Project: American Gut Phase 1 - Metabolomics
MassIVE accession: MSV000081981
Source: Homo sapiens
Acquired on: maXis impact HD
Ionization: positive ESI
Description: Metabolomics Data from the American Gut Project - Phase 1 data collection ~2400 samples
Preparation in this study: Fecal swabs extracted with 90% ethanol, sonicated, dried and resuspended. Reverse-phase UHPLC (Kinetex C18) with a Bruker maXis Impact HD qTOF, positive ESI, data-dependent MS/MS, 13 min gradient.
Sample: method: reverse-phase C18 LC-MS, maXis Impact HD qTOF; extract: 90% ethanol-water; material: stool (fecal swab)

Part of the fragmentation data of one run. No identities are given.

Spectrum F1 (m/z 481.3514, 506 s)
data <- data.frame(mz = c(85.1030, 87.0454, 136.0340, 148.1159, 185.1332, 193.1045, 194.1195, 198.2205, 206.1158, 215.1446, 227.1981, 283.1848, 313.2779, 335.1739, 445.0483, 478.4987, 479.2935, 481.3502),
  intensity = c(0.06, 0.12, 0.06, 0.06, 0.05, 0.06, 0.09, 0.08, 0.06, 0.06, 0.09, 0.05, 0.11, 0.05, 0.06, 0.09, 0.12, 1.00))

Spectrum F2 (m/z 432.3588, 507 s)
data <- data.frame(mz = c(98.9847, 109.1077, 113.1323, 137.0616, 137.1337, 151.0704, 163.1073, 164.0838, 167.0758, 179.1872, 191.1060, 236.1692, 297.0976, 325.3108, 413.3395, 414.3605, 416.3596, 432.3614),
  intensity = c(1.00, 0.05, 0.04, 0.05, 0.08, 0.07, 0.06, 0.26, 0.04, 0.05, 0.49, 0.04, 0.04, 0.06, 0.06, 0.13, 0.05, 0.52))

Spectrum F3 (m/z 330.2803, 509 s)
data <- data.frame(mz = c(81.0714, 184.1716, 203.8828, 231.1936, 248.8499, 258.1880, 259.1942, 298.2216, 300.2350, 314.2492, 315.2482, 328.2622, 328.3044, 330.2800),
  intensity = c(0.09, 0.06, 0.05, 0.05, 0.06, 0.06, 0.06, 0.05, 0.05, 0.33, 0.12, 0.04, 0.05, 1.00))

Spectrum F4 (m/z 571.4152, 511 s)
data <- data.frame(mz = c(81.0319, 101.0997, 115.1119, 117.0903, 145.1057, 173.1525, 175.1301, 185.1391, 214.1556, 231.1937, 233.1715, 271.2010, 289.2367, 297.2173, 476.3727, 568.4280, 569.4041, 571.4142),
  intensity = c(0.10, 0.06, 0.19, 0.17, 0.09, 0.28, 0.05, 0.10, 0.16, 0.10, 0.05, 0.05, 0.05, 0.05, 0.07, 0.15, 1.00, 0.11))

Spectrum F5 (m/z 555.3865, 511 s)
data <- data.frame(mz = c(86.0620, 93.0713, 122.1049, 133.1018, 145.1064, 146.0961, 159.1150, 160.1331, 163.0811, 169.1030, 173.1357, 227.2001, 448.4238, 536.4517, 552.4336, 552.5046, 553.4018, 555.3878),
  intensity = c(0.03, 0.03, 0.03, 0.06, 0.03, 0.04, 0.04, 0.04, 0.03, 0.03, 0.04, 0.04, 0.04, 0.07, 0.05, 0.04, 0.06, 1.00))

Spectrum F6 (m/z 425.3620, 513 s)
data <- data.frame(mz = c(123.0862, 123.1154, 133.0961, 137.0589, 138.1402, 165.0889, 165.1332, 169.1033, 183.0471, 278.0589, 283.2435, 291.2179, 331.2612, 387.1224, 409.3461, 423.3264, 423.3566, 425.3597),
  intensity = c(0.04, 0.02, 0.03, 0.02, 0.02, 0.03, 0.06, 0.03, 0.02, 0.03, 0.03, 0.03, 0.02, 0.02, 0.02, 0.03, 0.05, 1.00))

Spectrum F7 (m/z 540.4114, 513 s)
data <- data.frame(mz = c(87.0437, 119.0935, 139.0890, 142.0281, 217.1545, 225.0434, 250.2604, 281.3019, 282.2805, 283.2624, 284.2934, 299.2962, 300.3082, 303.0141, 312.2919, 537.3926, 537.5264, 538.5333),
  intensity = c(0.34, 0.16, 0.13, 0.88, 0.12, 0.16, 0.14, 0.14, 1.00, 0.28, 0.15, 0.22, 0.22, 0.16, 0.12, 0.13, 0.26, 0.21))

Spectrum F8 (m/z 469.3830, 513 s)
data <- data.frame(mz = c(98.9846, 150.1331, 169.1054, 177.1192, 177.1361, 195.1231, 227.2076, 239.1136, 272.8813, 323.2722, 409.3789, 452.4150, 452.4714, 466.3482, 466.4937, 467.2695, 467.3363, 469.3865),
  intensity = c(0.02, 0.02, 0.02, 0.02, 0.02, 0.02, 0.03, 0.03, 0.03, 0.02, 0.02, 0.02, 0.03, 0.02, 0.02, 0.03, 0.26, 1.00))

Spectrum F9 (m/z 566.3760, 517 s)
data <- data.frame(mz = c(175.1438, 227.1077, 227.2036, 233.1791, 279.6900, 282.2795, 283.2650, 285.2310, 291.2003, 299.2974, 309.2758, 310.3085, 311.3004, 399.0443, 563.3680, 563.9169, 564.3899, 566.3757),
  intensity = c(0.15, 0.16, 0.61, 0.14, 0.12, 0.47, 0.15, 0.14, 0.13, 0.14, 0.28, 0.28, 0.18, 0.14, 0.19, 0.14, 0.24, 1.00))

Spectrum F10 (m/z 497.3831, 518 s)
data <- data.frame(mz = c(98.9843, 115.0560, 132.0815, 134.0958, 147.1183, 155.1410, 159.0694, 160.0769, 173.0217, 177.1018, 210.1488, 236.1544, 326.2574, 340.3580, 465.4616, 482.4022, 494.5855, 497.3812),
  intensity = c(0.09, 0.03, 0.05, 0.03, 0.03, 0.03, 0.04, 1.00, 0.03, 0.11, 0.06, 0.03, 0.04, 0.03, 0.03, 0.06, 0.03, 0.59))

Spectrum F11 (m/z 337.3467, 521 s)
data <- data.frame(mz = c(84.0807, 85.1023, 87.0435, 88.0770, 96.0888, 97.1016, 113.1322, 123.1202, 157.1025, 166.1644, 185.1345, 186.0516, 200.1569, 215.1887, 243.9240, 296.9588, 298.3120, 337.3456),
  intensity = c(0.06, 0.07, 0.04, 0.13, 0.05, 0.10, 0.08, 0.06, 0.09, 0.06, 0.06, 0.06, 0.06, 0.06, 0.09, 0.04, 0.07, 1.00))

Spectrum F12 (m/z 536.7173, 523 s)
data <- data.frame(mz = c(81.0304, 117.0911, 137.1085, 176.1322, 186.1227, 198.9103, 215.1174, 227.1977, 240.8344, 255.2253, 282.2826, 283.2881, 299.3021, 339.3251, 340.3255, 371.1013, 389.2477, 505.3355),
  intensity = c(0.15, 0.41, 0.14, 0.12, 0.20, 0.14, 0.15, 0.15, 0.17, 0.13, 1.00, 0.25, 0.13, 0.63, 0.14, 0.14, 0.20, 0.18))

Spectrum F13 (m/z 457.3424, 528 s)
data <- data.frame(mz = c(87.0438, 100.0752, 109.1023, 119.0894, 121.0135, 149.1324, 173.0248, 181.1048, 184.1766, 203.1047, 240.1093, 289.1567, 358.3480, 408.3967, 454.4178, 455.3832, 455.4496, 457.3402),
  intensity = c(0.08, 0.09, 0.12, 0.08, 0.07, 0.07, 0.07, 0.08, 0.07, 0.09, 0.08, 0.11, 0.09, 0.10, 0.14, 0.10, 0.07, 1.00))

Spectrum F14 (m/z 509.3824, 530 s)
data <- data.frame(mz = c(99.0815, 133.0873, 142.0282, 160.0765, 179.1065, 191.1435, 215.1670, 227.2036, 228.2041, 283.2758, 373.1746, 389.3831, 480.3913, 493.3862, 493.4428, 496.4720, 507.3674, 509.3813),
  intensity = c(0.05, 0.04, 0.04, 0.04, 0.04, 0.04, 0.03, 0.11, 0.06, 0.04, 0.05, 0.03, 0.05, 0.04, 0.05, 0.04, 0.03, 1.00))

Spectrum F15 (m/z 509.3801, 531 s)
data <- data.frame(mz = c(99.0827, 102.0911, 117.0535, 149.1357, 160.0732, 161.1207, 206.1163, 223.1326, 225.1553, 242.2419, 252.2344, 283.2636, 299.3163, 399.8473, 471.3626, 506.3589, 507.3907, 509.3824),
  intensity = c(0.03, 0.03, 0.03, 0.03, 0.04, 0.03, 0.03, 0.04, 0.03, 0.03, 0.04, 0.05, 0.03, 0.03, 0.03, 0.04, 0.03, 1.00))

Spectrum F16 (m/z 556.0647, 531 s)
data <- data.frame(mz = c(87.0461, 115.0733, 117.0914, 124.0814, 162.9039, 175.1341, 186.1227, 203.1306, 215.1432, 227.2043, 233.1759, 298.2757, 299.0022, 385.7652, 553.3442, 553.4115, 554.4126, 554.5443),
  intensity = c(0.04, 0.04, 0.09, 0.03, 0.03, 0.09, 0.10, 0.03, 0.03, 0.05, 0.07, 0.05, 0.03, 0.04, 0.11, 1.00, 0.37, 0.03))

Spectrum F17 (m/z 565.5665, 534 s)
data <- data.frame(mz = c(81.0321, 99.0793, 117.0901, 158.0236, 215.1390, 234.1840, 281.2977, 282.2791, 283.2807, 284.2872, 299.3077, 309.3279, 310.3145, 311.3133, 327.3408, 328.3426, 562.3250, 565.5649),
  intensity = c(0.03, 0.02, 0.09, 0.03, 0.02, 0.02, 0.06, 0.64, 0.17, 0.02, 0.10, 0.07, 0.41, 0.09, 0.20, 0.04, 0.04, 1.00))

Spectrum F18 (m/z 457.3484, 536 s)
data <- data.frame(mz = c(83.0860, 109.1012, 137.1336, 153.0102, 155.0108, 159.1296, 206.1626, 221.2150, 289.1534, 302.2957, 313.2808, 314.2851, 341.2404, 355.3125, 438.4299, 452.1776, 455.3355, 457.3431),
  intensity = c(0.06, 0.07, 0.07, 0.07, 0.07, 0.09, 0.05, 0.06, 0.05, 0.06, 0.11, 0.08, 0.05, 0.06, 0.05, 0.09, 0.08, 1.00))

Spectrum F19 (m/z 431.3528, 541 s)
data <- data.frame(mz = c(85.1014, 97.1013, 98.9546, 98.9844, 151.0757, 165.0536, 165.0914, 167.0731, 168.0737, 179.1095, 193.0852, 207.1020, 235.1329, 267.1728, 403.3922, 429.2776, 429.3757, 431.3508),
  intensity = c(0.05, 0.03, 0.03, 1.00, 0.07, 0.06, 0.03, 0.24, 0.07, 0.04, 0.03, 0.08, 0.03, 0.05, 0.03, 0.03, 0.04, 0.61))

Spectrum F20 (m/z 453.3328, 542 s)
data <- data.frame(mz = c(98.9849, 151.1502, 156.0933, 165.1699, 184.8913, 187.0382, 195.1266, 267.1770, 294.2458, 351.2048, 353.2317, 369.2138, 411.3628, 450.3189, 450.4130, 451.1237, 451.3899, 453.3364),
  intensity = c(0.54, 0.06, 0.11, 0.17, 0.06, 0.75, 0.07, 0.12, 0.07, 0.07, 0.07, 0.09, 0.08, 0.08, 0.07, 0.07, 0.15, 1.00))

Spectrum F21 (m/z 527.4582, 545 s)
data <- data.frame(mz = c(94.0733, 98.9840, 111.0674, 132.0764, 139.1509, 141.0601, 160.0771, 161.0760, 177.1027, 215.1401, 236.2446, 239.2649, 337.2189, 510.5096, 525.2777, 525.3703, 525.4171, 527.4637),
  intensity = c(0.07, 0.07, 0.07, 0.08, 0.08, 0.09, 1.00, 0.13, 0.12, 0.06, 0.12, 0.09, 0.07, 0.11, 0.08, 0.09, 0.19, 0.58))

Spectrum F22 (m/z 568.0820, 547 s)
data <- data.frame(mz = c(101.0976, 117.0922, 175.1337, 233.1754, 281.2955, 282.2797, 283.2849, 299.3098, 300.3114, 309.3270, 310.3125, 311.3150, 327.3342, 328.3388, 548.5046, 549.4937, 565.5651, 566.5693),
  intensity = c(0.03, 0.14, 0.12, 0.05, 0.11, 1.00, 0.21, 0.23, 0.12, 0.14, 0.82, 0.24, 0.15, 0.03, 0.03, 0.03, 0.68, 0.45))

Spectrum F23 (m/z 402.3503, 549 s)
data <- data.frame(mz = c(111.0484, 121.0692, 123.0430, 136.0523, 137.0598, 138.0700, 150.0675, 151.0729, 152.0801, 177.0900, 239.2405, 261.1834, 273.2293, 278.2280, 360.3051, 400.2286, 400.3579, 402.3469),
  intensity = c(0.08, 0.09, 0.05, 0.10, 0.60, 0.18, 0.15, 0.08, 0.05, 0.25, 0.13, 0.05, 0.04, 0.07, 0.05, 0.06, 0.09, 1.00))

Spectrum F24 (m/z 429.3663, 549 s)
data <- data.frame(mz = c(123.1206, 138.1013, 149.0959, 151.0775, 163.1123, 165.0909, 166.0956, 167.0706, 177.0925, 189.1272, 191.1065, 191.1458, 205.1201, 207.0994, 219.1407, 427.3044, 427.3570, 429.3723),
  intensity = c(0.03, 0.03, 0.05, 0.05, 0.09, 0.42, 0.09, 0.08, 0.08, 0.03, 0.06, 0.04, 0.09, 0.03, 0.05, 0.15, 0.04, 1.00))

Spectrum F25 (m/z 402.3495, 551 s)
data <- data.frame(mz = c(95.0874, 97.1042, 121.0662, 123.0482, 136.0508, 137.0605, 138.0674, 139.0670, 150.0680, 151.0725, 159.0845, 163.0767, 177.0900, 178.0939, 220.1454, 239.2375, 400.3067, 402.3506),
  intensity = c(0.02, 0.03, 0.02, 0.02, 0.11, 0.30, 0.14, 0.02, 0.03, 0.04, 0.03, 0.04, 0.18, 0.04, 0.02, 0.03, 0.02, 1.00))

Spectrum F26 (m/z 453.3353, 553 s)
data <- data.frame(mz = c(80.9722, 87.0428, 98.9796, 122.0992, 155.1140, 180.0997, 187.0358, 188.0409, 189.0591, 206.0439, 272.7507, 289.1597, 313.2032, 393.4007, 406.3813, 450.4118, 451.3889, 453.3335),
  intensity = c(0.03, 0.03, 0.05, 0.02, 0.03, 0.03, 0.69, 0.09, 0.03, 0.03, 0.04, 0.03, 0.03, 0.02, 0.02, 0.05, 0.03, 1.00))

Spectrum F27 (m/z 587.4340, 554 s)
data <- data.frame(mz = c(87.0449, 89.0637, 97.0993, 115.0776, 117.0923, 170.1139, 175.1354, 204.1576, 233.1798, 269.9334, 334.2419, 352.2503, 407.3002, 541.3977, 558.0228, 583.7043, 584.4479, 585.4765),
  intensity = c(0.16, 0.18, 0.11, 0.16, 0.36, 0.14, 0.38, 0.31, 0.16, 0.13, 0.20, 0.16, 0.13, 0.11, 0.32, 0.14, 1.00, 0.18))

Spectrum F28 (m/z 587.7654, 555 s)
data <- data.frame(mz = c(98.9856, 110.1013, 117.0912, 146.1082, 166.1354, 175.1343, 187.0824, 204.1550, 233.1772, 331.9445, 352.2551, 391.9735, 423.6544, 549.4931, 558.0171, 584.4489, 585.4190, 586.0513),
  intensity = c(0.11, 0.10, 0.65, 0.16, 0.12, 0.32, 0.09, 0.16, 0.10, 0.11, 0.23, 0.11, 0.11, 0.13, 0.21, 1.00, 0.12, 0.32))

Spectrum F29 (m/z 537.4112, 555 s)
data <- data.frame(mz = c(98.9833, 142.0242, 162.8901, 198.9086, 225.0388, 227.0903, 255.2309, 256.2697, 264.2706, 282.2810, 283.2668, 299.3635, 327.1989, 355.0833, 356.0616, 367.3428, 535.4194, 537.4100),
  intensity = c(0.08, 0.05, 0.05, 0.08, 0.05, 0.05, 0.06, 0.05, 0.16, 0.60, 0.08, 0.06, 0.05, 0.05, 0.05, 0.07, 0.05, 1.00))

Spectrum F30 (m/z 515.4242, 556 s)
data <- data.frame(mz = c(159.1184, 172.1392, 199.1640, 227.2023, 229.2113, 255.2357, 256.2582, 264.2654, 275.1436, 299.0663, 431.3514, 432.3488, 458.3623, 471.7993, 494.4666, 512.5174, 513.4345, 513.5042),
  intensity = c(0.07, 0.04, 0.04, 1.00, 0.04, 0.04, 0.07, 0.04, 0.05, 0.03, 0.07, 0.04, 0.03, 0.05, 0.04, 0.06, 0.08, 0.04))

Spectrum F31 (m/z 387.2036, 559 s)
data <- data.frame(mz = c(155.0881, 160.1008, 232.1026, 295.1887, 323.3257, 327.0146, 341.1986, 369.1637, 384.9749, 385.2605, 385.2970, 385.3331, 387.1990),
  intensity = c(0.05, 0.05, 0.07, 0.05, 0.06, 0.06, 0.12, 0.07, 0.04, 0.13, 0.04, 0.08, 1.00))

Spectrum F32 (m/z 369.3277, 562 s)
data <- data.frame(mz = c(186.1147, 187.1226, 188.1275, 200.1319, 210.1207, 282.3171, 332.2654, 355.3014, 367.1442, 367.1980, 367.3475, 369.3232),
  intensity = c(0.09, 0.34, 0.04, 0.08, 0.07, 0.07, 0.05, 0.05, 0.07, 0.04, 0.09, 1.00))

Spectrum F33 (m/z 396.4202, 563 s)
data <- data.frame(mz = c(83.0814, 144.1426, 159.1472, 175.1464, 202.1653, 203.1744, 227.1933, 271.1914, 278.1781, 284.2982, 286.0354, 299.1604, 304.2641, 312.3279, 316.1512, 379.3081, 394.2087, 396.4191),
  intensity = c(0.05, 0.04, 0.03, 0.03, 0.04, 0.03, 0.03, 0.03, 0.04, 0.04, 0.04, 0.07, 0.03, 0.04, 0.03, 0.05, 0.06, 1.00))

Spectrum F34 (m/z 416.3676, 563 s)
data <- data.frame(mz = c(83.0858, 111.1156, 119.0880, 123.0832, 150.0674, 151.0750, 152.0614, 152.0835, 163.0738, 165.1019, 177.0887, 191.1039, 219.1424, 247.2411, 299.1841, 357.9870, 372.0997, 416.3655),
  intensity = c(0.08, 0.06, 0.05, 0.06, 0.13, 1.00, 0.05, 0.33, 0.06, 0.05, 0.13, 0.12, 0.05, 0.06, 0.07, 0.06, 0.04, 0.97))

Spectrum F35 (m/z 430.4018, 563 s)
data <- data.frame(mz = c(85.1003, 149.0952, 151.0774, 163.1139, 165.0917, 166.0908, 167.0697, 175.0723, 177.0917, 179.1087, 189.0900, 191.1089, 193.1243, 205.1235, 207.1030, 219.1390, 414.3486, 428.3769),
  intensity = c(0.06, 0.06, 0.15, 0.22, 1.00, 0.10, 0.42, 0.07, 0.24, 0.06, 0.12, 0.09, 0.06, 0.21, 0.13, 0.13, 0.06, 0.07))

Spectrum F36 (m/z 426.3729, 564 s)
data <- data.frame(mz = c(83.0859, 85.1021, 97.0638, 99.0917, 109.0656, 123.0772, 149.0964, 163.1117, 165.0912, 177.0946, 191.1063, 205.1215, 233.1478, 367.3563, 385.3463, 386.3515, 387.3505, 424.3867),
  intensity = c(0.03, 0.04, 0.11, 0.03, 0.15, 0.04, 0.04, 0.05, 0.15, 0.07, 0.05, 0.06, 0.05, 0.05, 1.00, 0.32, 0.05, 0.03))

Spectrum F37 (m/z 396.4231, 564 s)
data <- data.frame(mz = c(109.0638, 110.0284, 163.1458, 172.1648, 203.1398, 239.1500, 299.1579, 394.2014, 396.4196),
  intensity = c(0.04, 0.04, 0.04, 0.05, 0.04, 0.04, 0.05, 0.09, 1.00))

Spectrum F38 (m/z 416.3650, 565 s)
data <- data.frame(mz = c(122.0734, 123.0816, 135.0782, 137.0625, 138.0673, 150.0681, 151.0760, 152.0810, 164.0818, 165.0950, 177.0919, 178.0994, 191.1070, 192.1116, 205.1219, 206.1230, 373.3116, 416.3647),
  intensity = c(0.01, 0.04, 0.01, 0.01, 0.01, 0.12, 0.63, 0.09, 0.02, 0.01, 0.05, 0.01, 0.14, 0.03, 0.06, 0.01, 0.01, 1.00))

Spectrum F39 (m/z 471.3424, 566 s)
data <- data.frame(mz = c(104.9924, 119.0077, 122.9990, 128.1164, 137.0052, 139.0803, 209.0838, 231.1550, 253.2905, 303.1383, 356.3494, 412.3483, 428.3823, 430.4035, 451.3271, 468.5477, 469.3270, 471.3365),
  intensity = c(0.05, 0.04, 0.05, 0.04, 0.04, 0.05, 0.04, 0.07, 0.04, 0.03, 0.04, 0.04, 0.04, 0.04, 0.08, 0.04, 0.07, 1.00))

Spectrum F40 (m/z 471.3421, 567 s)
data <- data.frame(mz = c(104.9936, 139.0385, 151.0789, 173.1168, 177.1110, 192.1069, 311.1767, 371.1711, 410.2409, 427.2678, 427.4022, 429.3846, 468.2565, 469.2411, 471.3376),
  intensity = c(0.21, 0.06, 0.07, 0.06, 0.06, 0.04, 0.04, 0.04, 0.05, 0.04, 0.07, 0.04, 0.05, 0.04, 1.00))

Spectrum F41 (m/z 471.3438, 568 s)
data <- data.frame(mz = c(98.9847, 113.1371, 143.0850, 204.1335, 283.2439, 310.3433, 349.0653, 378.2579, 385.2380, 386.3531, 412.3208, 412.3654, 423.3318, 454.3395, 463.4494, 465.0087, 469.3162, 469.3758),
  intensity = c(0.52, 0.87, 0.35, 0.46, 0.57, 0.52, 0.52, 1.00, 0.72, 0.37, 0.39, 0.43, 0.63, 0.41, 0.59, 0.65, 0.52, 0.52))

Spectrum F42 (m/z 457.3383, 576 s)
data <- data.frame(mz = c(81.0685, 109.0673, 153.0038, 157.1084, 165.0906, 166.0809, 205.1525, 313.2177, 353.2471, 359.2959, 381.3471, 385.3321, 399.3668, 410.3920, 416.3871, 454.3313, 455.3292, 457.3405),
  intensity = c(0.06, 0.06, 0.06, 0.05, 0.14, 0.10, 0.05, 0.06, 0.07, 0.05, 0.05, 0.09, 0.07, 0.08, 0.06, 0.07, 0.06, 1.00))

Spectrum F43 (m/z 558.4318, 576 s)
data <- data.frame(mz = c(111.9592, 124.0873, 125.0882, 223.9476, 248.1643, 250.1425, 252.2621, 262.2545, 264.2704, 280.2599, 282.2884, 431.3120, 511.3604, 538.5125, 544.5136, 555.3694, 555.4304, 556.4393),
  intensity = c(0.14, 1.00, 0.21, 0.16, 0.25, 0.14, 0.26, 0.25, 0.38, 0.19, 0.23, 0.14, 0.16, 0.16, 0.17, 0.15, 0.24, 0.34))

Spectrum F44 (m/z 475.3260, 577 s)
data <- data.frame(mz = c(98.9845, 116.0182, 116.9914, 137.0656, 155.0195, 167.0691, 267.1715, 268.1654, 313.2768, 314.2774, 355.2544, 363.1754, 397.2882, 435.3624, 472.3308, 473.2290, 473.3145, 475.3300),
  intensity = c(1.00, 0.05, 0.08, 0.05, 0.05, 0.04, 0.32, 0.05, 0.11, 0.04, 0.04, 0.04, 0.04, 0.10, 0.08, 0.04, 0.30, 0.17))

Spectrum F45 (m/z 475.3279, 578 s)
data <- data.frame(mz = c(85.0277, 87.0499, 88.0760, 91.0396, 98.9843, 116.9946, 239.2400, 251.0612, 267.1747, 313.2693, 435.3684, 472.3322, 472.4105, 473.1946, 473.2709, 473.3102, 473.3962, 475.3217),
  intensity = c(0.07, 0.05, 0.05, 0.07, 1.00, 0.08, 0.10, 0.05, 0.08, 0.12, 0.12, 0.08, 0.04, 0.04, 0.12, 0.16, 0.06, 0.14))

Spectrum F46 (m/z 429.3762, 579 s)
data <- data.frame(mz = c(133.0987, 145.1009, 149.0987, 159.1146, 163.1130, 165.0917, 177.0899, 187.1107, 191.1007, 201.1345, 205.1222, 206.1279, 219.1404, 289.2167, 331.2620, 427.2996, 427.3963, 429.3720),
  intensity = c(0.03, 0.02, 0.05, 0.05, 0.10, 0.68, 0.07, 0.05, 0.04, 0.03, 0.09, 0.03, 0.08, 0.04, 0.03, 0.14, 0.03, 1.00))

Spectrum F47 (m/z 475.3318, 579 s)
data <- data.frame(mz = c(81.0752, 98.9849, 116.9946, 127.0742, 137.0591, 140.0417, 176.1579, 267.1704, 313.2672, 435.3556, 456.3779, 456.4304, 472.3410, 473.2716, 473.3135, 473.3914, 473.7999, 475.3307),
  intensity = c(0.04, 1.00, 0.10, 0.05, 0.08, 0.04, 0.04, 0.19, 0.04, 0.17, 0.05, 0.05, 0.11, 0.09, 0.14, 0.05, 0.07, 0.17))

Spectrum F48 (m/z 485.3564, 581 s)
data <- data.frame(mz = c(95.0878, 104.9904, 109.1006, 119.0831, 133.0895, 177.0757, 183.1714, 187.1158, 208.1284, 265.2520, 284.2623, 422.3770, 437.3137, 465.2354, 467.3971, 482.4011, 483.4007, 485.3553),
  intensity = c(0.07, 0.19, 0.07, 0.08, 0.07, 0.09, 0.08, 0.08, 0.10, 0.14, 0.09, 0.09, 0.07, 0.07, 0.09, 0.47, 0.24, 1.00))

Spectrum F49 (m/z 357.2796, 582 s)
data <- data.frame(mz = c(95.0848, 123.1218, 147.1154, 148.1216, 149.1010, 161.1323, 163.1151, 175.1102, 177.1462, 233.0279, 247.1672, 275.2101, 278.2455, 310.3037, 321.2565, 355.2349, 355.2794, 357.2769),
  intensity = c(0.17, 0.09, 0.10, 0.09, 0.13, 0.13, 0.09, 0.08, 0.08, 0.10, 0.15, 0.10, 0.07, 0.07, 0.07, 0.07, 0.07, 1.00))

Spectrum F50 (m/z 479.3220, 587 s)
data <- data.frame(mz = c(98.9845, 109.1061, 116.9934, 124.9366, 167.0700, 240.0110, 252.0423, 267.1700, 268.1810, 307.1040, 311.1314, 359.2249, 435.3525, 436.3622, 439.9732, 465.3768, 476.3469, 479.3250),
  intensity = c(0.76, 0.05, 0.05, 0.15, 0.06, 0.06, 0.06, 0.15, 0.09, 0.06, 0.10, 0.06, 0.06, 0.08, 0.05, 0.05, 0.06, 1.00))

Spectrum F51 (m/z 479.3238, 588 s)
data <- data.frame(mz = c(98.9836, 116.9895, 117.0913, 124.1255, 124.9338, 133.0858, 143.0851, 161.1286, 166.0924, 267.1701, 283.1722, 291.0822, 311.1402, 436.3693, 475.7484, 476.3926, 477.4125, 479.3279),
  intensity = c(0.85, 0.08, 0.11, 0.10, 0.13, 0.10, 0.08, 0.11, 0.08, 0.18, 0.08, 0.08, 0.12, 0.11, 0.10, 0.10, 0.10, 1.00))

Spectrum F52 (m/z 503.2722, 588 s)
data <- data.frame(mz = c(87.0436, 168.0804, 179.1497, 207.0644, 249.0741, 258.1861, 309.3127, 363.7806, 416.3721, 443.3053, 456.3238, 457.2828, 489.4704, 496.8370, 497.3853, 500.4087, 501.3418),
  intensity = c(0.20, 0.35, 0.20, 0.23, 0.23, 0.46, 0.23, 0.32, 0.28, 0.24, 0.17, 0.52, 0.19, 0.24, 0.37, 0.55, 1.00))

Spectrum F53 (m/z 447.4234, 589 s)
data <- data.frame(mz = c(95.0841, 135.1196, 149.0169, 149.1321, 165.0918, 173.1358, 185.1346, 193.0867, 233.2288, 250.1681, 308.3123, 359.0291, 367.1938, 400.2384, 445.1817, 445.2454, 445.3793, 447.4196),
  intensity = c(0.08, 0.05, 0.05, 0.10, 0.12, 0.06, 0.05, 0.06, 0.05, 0.05, 0.06, 0.09, 0.06, 0.09, 0.06, 1.00, 0.06, 0.34))

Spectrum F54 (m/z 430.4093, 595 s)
data <- data.frame(mz = c(135.1122, 136.0844, 140.1120, 149.0955, 163.1118, 165.0915, 175.1188, 176.9790, 189.1676, 206.1299, 219.1376, 221.1235, 275.1985, 285.1034, 354.3441, 397.3848, 428.3104, 428.3976),
  intensity = c(0.32, 0.34, 0.38, 0.41, 0.75, 1.00, 0.28, 0.31, 0.55, 0.27, 0.32, 0.35, 0.40, 0.28, 0.27, 0.38, 0.70, 0.63))

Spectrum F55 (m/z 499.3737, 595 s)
data <- data.frame(mz = c(87.0471, 119.0054, 133.0233, 147.0397, 156.0237, 168.0739, 173.1174, 203.1264, 231.1336, 242.2894, 317.1855, 424.2017, 457.2765, 457.3359, 497.2296, 497.4178, 497.8470, 499.3712),
  intensity = c(0.13, 0.08, 0.21, 0.06, 0.06, 0.08, 0.06, 0.08, 0.07, 0.06, 0.08, 0.06, 0.22, 0.09, 0.07, 0.06, 0.06, 1.00))

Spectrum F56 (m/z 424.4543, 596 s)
data <- data.frame(mz = c(137.1321, 149.1423, 171.1192, 174.1574, 195.1276, 205.1238, 208.1042, 219.7540, 254.2735, 299.2739, 313.2892, 333.0845, 355.2554, 379.2887, 422.3789, 424.4495),
  intensity = c(0.08, 0.09, 0.04, 0.08, 0.09, 0.05, 0.04, 0.04, 0.05, 0.05, 0.06, 0.04, 0.06, 0.07, 0.19, 1.00))

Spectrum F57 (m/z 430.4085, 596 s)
data <- data.frame(mz = c(81.0711, 83.0875, 98.9839, 99.1200, 136.1112, 153.1655, 154.1367, 163.1106, 165.0911, 167.0626, 191.1092, 201.1534, 247.1825, 343.2269, 347.2693, 397.3860, 428.3132, 430.4045),
  intensity = c(0.14, 0.04, 0.04, 0.05, 0.05, 0.05, 0.06, 0.05, 0.29, 0.05, 0.05, 0.04, 0.05, 0.05, 0.04, 0.04, 0.15, 1.00))

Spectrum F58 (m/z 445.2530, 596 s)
data <- data.frame(mz = c(97.1064, 118.0873, 124.0825, 162.0869, 165.0524, 177.0905, 187.0353, 189.0897, 227.1985, 233.1599, 244.9449, 274.2499, 325.2542, 341.1931, 399.2357, 401.2251, 427.3597, 443.3140),
  intensity = c(0.28, 0.17, 0.19, 0.27, 0.22, 0.19, 0.23, 0.19, 0.18, 0.35, 0.15, 0.29, 0.21, 0.26, 0.66, 0.15, 0.16, 1.00))

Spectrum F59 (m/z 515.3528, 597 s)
data <- data.frame(mz = c(99.0774, 101.0713, 103.8916, 136.0767, 176.0324, 187.0616, 220.1834, 255.1469, 256.2662, 342.2573, 430.9912, 448.9221, 512.4341, 513.3371, 513.4456, 513.5037, 515.3577),
  intensity = c(0.06, 0.06, 0.04, 0.05, 0.05, 0.07, 0.06, 0.04, 0.05, 0.05, 0.05, 0.06, 0.06, 0.04, 0.05, 0.05, 1.00))

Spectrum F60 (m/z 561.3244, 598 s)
data <- data.frame(mz = c(97.0685, 165.0927, 173.1382, 195.1481, 253.2787, 264.2743, 282.2873, 283.2806, 457.2753, 465.0745, 515.3101, 516.3172, 546.5276, 558.4250, 558.5065, 559.3304, 559.3893, 559.5057),
  intensity = c(0.10, 0.11, 0.11, 0.10, 0.13, 0.45, 0.18, 0.10, 0.17, 0.10, 0.22, 0.12, 0.22, 0.17, 0.11, 0.21, 1.00, 0.21))
